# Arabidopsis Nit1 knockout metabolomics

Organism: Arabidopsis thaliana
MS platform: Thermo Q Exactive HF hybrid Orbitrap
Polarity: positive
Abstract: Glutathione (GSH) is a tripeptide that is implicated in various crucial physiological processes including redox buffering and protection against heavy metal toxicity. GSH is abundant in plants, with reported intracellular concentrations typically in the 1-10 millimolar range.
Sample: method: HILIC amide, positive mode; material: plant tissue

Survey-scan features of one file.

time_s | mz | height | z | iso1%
159 | 319.1503 | 1.0e6 | 1 | 14
160 | 176.1470 | 3.4e6 | 1 | 10
160 | 288.1445 | 2.9e6 | 1 | 12
160 | 103.0577 | 4.8e6 | - | -
160 | 385.1861 | 8.4e5 | 1 | 19
161 | 170.0813 | 3.0e6 | 1 | 11
161 | 341.1712 | 2.3e6 | - | -
161 | 370.1219 | 1.4e6 | - | -
161 | 139.9148 | 1.3e6 | - | -
161 | 284.1132 | 1.3e6 | - | -
161 | 442.1713 | 1.3e6 | 1 | 19
161 | 146.0813 | 1.1e6 | - | -
161 | 262.0714 | 9.8e5 | 1 | 16
161 | 156.1021 | 9.7e5 | - | -
161 | 84.0445 | 9.3e5 | - | -
161 | 300.0566 | 9.0e5 | - | -
161 | 178.0898 | 8.6e5 | - | -
161 | 222.0764 | 8.2e5 | - | -
161 | 132.1020 | 1.4e6 | - | -
162 | 123.0918 | 1.7e6 | - | -
162 | 299.0531 | 7.4e6 | - | -
162 | 283.0791 | 2.3e6 | - | -
162 | 135.0918 | 1.2e6 | - | -
162 | 69.5293 | 1.2e6 | - | -
162 | 98.0602 | 1.1e6 | - | -
162 | 283.1213 | 1.0e6 | - | -
162 | 306.1550 | 9.8e5 | 1 | 21
163 | 103.0577 | 4.4e6 | 1 | 5
163 | 137.0599 | 1.0e6 | - | -
163 | 181.0861 | 8.6e5 | - | -
164 | 114.0551 | 1.6e6 | - | -
164 | 132.0656 | 1.4e6 | - | -
164 | 125.1075 | 9.7e5 | - | -
164 | 152.1072 | 1.0e6 | - | -
165 | 352.1508 | 7.3e6 | 1 | 16
165 | 387.2018 | 4.6e6 | 1 | 20
165 | 223.1331 | 3.1e6 | 1 | 12
165 | 266.1601 | 1.4e6 | 1 | 15
165 | 173.0711 | 1.3e6 | - | -
165 | 80.1342 | 2.4e6 | - | -
165 | 506.2391 | 2.0e6 | 1 | 30
165 | 162.1313 | 1.9e6 | - | -
167 | 88.1122 | 6.1e6 | 1 | 5
167 | 457.2338 | 4.1e6 | 1 | 22
167 | 118.1225 | 9.4e5 | - | -
168 | 156.1385 | 2.1e6 | 1 | 9
169 | 118.1228 | 4.1e6 | 1 | 7
170 | 192.0504 | 5.0e6 | - | -
170 | 418.2076 | 3.9e6 | 1 | 24
170 | 280.1030 | 2.0e6 | - | -
170 | 147.0918 | 1.6e6 | - | -
170 | 282.1551 | 1.6e6 | - | -
170 | 116.0708 | 1.3e6 | - | -
170 | 245.0659 | 9.5e5 | - | -
170 | 88.5150 | 9.0e5 | - | -
170 | 322.1866 | 8.6e5 | - | -
170 | 109.0762 | 1.6e6 | - | -
170 | 132.1384 | 1.5e6 | - | -
170 | 160.0758 | 9.3e5 | - | -
170 | 183.0654 | 8.5e5 | - | -
170 | 130.0500 | 5.6e6 | - | -
170 | 204.1134 | 1.0e6 | - | -
171 | 209.1287 | 5.2e6 | 1 | 10
171 | 121.0762 | 8.0e5 | - | -
171 | 298.1864 | 2.4e6 | 1 | 14
171 | 92.0370 | 1.2e6 | - | -
171 | 163.0755 | 8.4e5 | - | -
172 | 364.0878 | 4.2e6 | - | -
172 | 347.0613 | 1.5e6 | 1 | 20
172 | 181.0860 | 1.4e6 | - | -
172 | 281.1597 | 1.1e6 | - | -
172 | 225.0132 | 1.1e6 | - | -
172 | 119.1068 | 8.5e5 | - | -
173 | 142.0977 | 1.8e6 | - | -
174 | 111.0918 | 4.3e6 | 1 | 8
174 | 74.0965 | 3.0e6 | - | -
174 | 225.0928 | 1.6e6 | - | -
174 | 368.0837 | 1.5e6 | 1 | 10
174 | 130.1228 | 3.5e6 | - | -
174 | 410.1142 | 1.1e6 | - | -
174 | 811.2067 | 8.6e5 | - | -
174 | 229.2594 | 8.4e5 | - | -
175 | 790.2769 | 1.5e6 | 1 | 53
175 | 219.1128 | 1.4e6 | - | -
175 | 232.1198 | 1.1e6 | - | -
176 | 409.1109 | 5.9e6 | - | -
176 | 147.0442 | 5.5e6 | 1 | 11
176 | 432.1869 | 4.7e6 | 1 | 23
176 | 119.0493 | 3.3e6 | 1 | 11
176 | 91.0544 | 2.6e6 | 1 | 7
176 | 192.0420 | 2.0e6 | - | -
176 | 795.2326 | 1.8e6 | - | -
176 | 242.1026 | 1.4e6 | - | -
176 | 200.0920 | 1.4e6 | - | -
176 | 193.0497 | 1.2e6 | - | -
176 | 101.0389 | 8.6e5 | - | -
176 | 386.1211 | 6.5e6 | - | -
176 | 598.2500 | 4.3e6 | 1 | 39
176 | 101.0367 | 1.2e6 | - | -
176 | 92.0370 | 1.2e6 | - | -
176 | 179.0704 | 9.6e5 | - | -
176 | 366.2124 | 8.3e5 | - | -
176 | 205.0864 | 8.2e5 | - | -
177 | 88.0758 | 2.9e6 | - | -
177 | 568.2396 | 1.3e6 | - | -
177 | 190.1076 | 1.0e6 | - | -
177 | 221.0062 | 9.0e5 | - | -
178 | 194.1177 | 4.4e6 | - | -
178 | 118.1228 | 1.1e6 | - | -
179 | 476.2284 | 3.8e6 | 1 | 26
179 | 191.1431 | 3.0e6 | 1 | 13
179 | 538.2289 | 3.0e6 | 1 | 35
179 | 113.0347 | 2.6e6 | - | -
179 | 227.1642 | 1.4e6 | 1 | 15
179 | 371.2068 | 1.2e6 | - | -
179 | 265.1076 | 1.0e6 | - | -
179 | 161.0923 | 9.1e5 | - | -
179 | 342.2125 | 8.5e5 | - | -
179 | 210.1568 | 8.1e5 | - | -
180 | 124.0871 | 1.6e6 | - | -
180 | 97.0762 | 1.5e6 | - | -
180 | 100.0758 | 7.4e6 | - | -
180 | 117.0734 | 1.3e6 | - | -
180 | 101.1075 | 1.3e6 | - | -
181 | 95.0605 | 1.5e6 | - | -
181 | 141.0408 | 2.8e6 | 1 | 3
181 | 114.0551 | 1.3e6 | - | -
181 | 143.0817 | 1.0e6 | - | -
182 | 60.0811 | 6.4e6 | 1 | 4
183 | 158.0272 | 4.7e6 | - | -
183 | 141.0005 | 1.8e6 | 1 | 5
183 | 214.0778 | 8.8e5 | - | -
183 | 100.0758 | 7.4e6 | - | -
183 | 204.1135 | 1.7e6 | 1 | 14
183 | 104.1071 | 9.8e5 | - | -
184 | 97.0762 | 2.4e6 | - | -
184 | 563.2967 | 1.6e6 | 1 | 29
184 | 114.0915 | 1.4e6 | - | -
184 | 563.2245 | 8.1e5 | 1 | 33
184 | 149.0963 | 6.3e6 | 1 | 11
184 | 189.1276 | 5.7e6 | 1 | 18
184 | 163.1119 | 5.3e6 | - | -
184 | 161.1326 | 5.1e6 | 1 | 13
184 | 425.1576 | 3.4e6 | 1 | 18
184 | 119.0857 | 3.0e6 | 1 | 7
184 | 123.0806 | 3.0e6 | 1 | 12
184 | 432.2596 | 2.2e6 | 1 | 22
184 | 179.1432 | 2.2e6 | - | -
184 | 151.0755 | 1.2e6 | - | -
184 | 121.1013 | 1.2e6 | - | -
184 | 221.1175 | 8.2e5 | - | -
185 | 107.0857 | 1.2e6 | - | -
185 | 339.1078 | 1.2e6 | - | -
185 | 147.1170 | 1.0e6 | - | -
185 | 409.1837 | 9.0e5 | 1 | 12
185 | 146.0636 | 5.3e6 | - | -
185 | 128.1071 | 2.9e6 | 1 | 9
185 | 113.0598 | 2.4e6 | - | -
185 | 296.1708 | 2.0e6 | - | -
185 | 192.0691 | 1.6e6 | - | -
185 | 197.1174 | 1.6e6 | 1 | 12
185 | 105.0700 | 1.3e6 | - | -
185 | 163.0755 | 1.1e6 | - | -
185 | 144.0657 | 8.2e5 | - | -
185 | 102.0915 | 1.5e6 | - | -
185 | 122.0966 | 8.0e5 | - | -
186 | 92.0370 | 1.1e6 | - | -
187 | 328.1969 | 5.5e6 | 1 | 16
187 | 381.1144 | 5.1e6 | - | -
187 | 310.1500 | 5.0e6 | 1 | 11
187 | 450.2127 | 3.8e6 | 1 | 25
187 | 346.0773 | 3.7e6 | 1 | 15
187 | 124.0871 | 2.5e6 | 1 | 7
187 | 293.1234 | 1.3e6 | 1 | 16
187 | 99.0806 | 1.2e6 | - | -
187 | 131.0704 | 8.7e5 | - | -
187 | 192.0869 | 8.5e5 | - | -
188 | 180.0868 | 3.4e6 | 1 | 10
189 | 85.0285 | 2.3e6 | - | -
189 | 193.1589 | 8.5e5 | - | -
189 | 102.1027 | 2.7e6 | - | -
189 | 241.1432 | 2.4e6 | - | -
189 | 133.0795 | 1.9e6 | - | -
189 | 167.0704 | 8.0e5 | - | -
189 | 170.0813 | 9.7e5 | - | -
191 | 97.0285 | 3.9e6 | 1 | 6
191 | 426.1762 | 1.0e6 | - | -
191 | 209.1175 | 1.0e6 | - | -
191 | 145.0496 | 6.5e6 | - | -
191 | 175.0603 | 6.1e6 | 1 | 7
191 | 127.0391 | 3.5e6 | - | -
191 | 223.1331 | 1.9e6 | - | -
191 | 144.1133 | 9.1e5 | - | -
192 | 268.2638 | 2.6e6 | 1 | 20
192 | 208.1367 | 2.3e6 | - | -
192 | 165.1276 | 1.7e6 | - | -
192 | 119.0527 | 1.5e6 | - | -
192 | 172.0606 | 1.2e6 | - | -
192 | 245.0999 | 1.1e6 | - | -
192 | 85.0285 | 6.5e6 | - | -
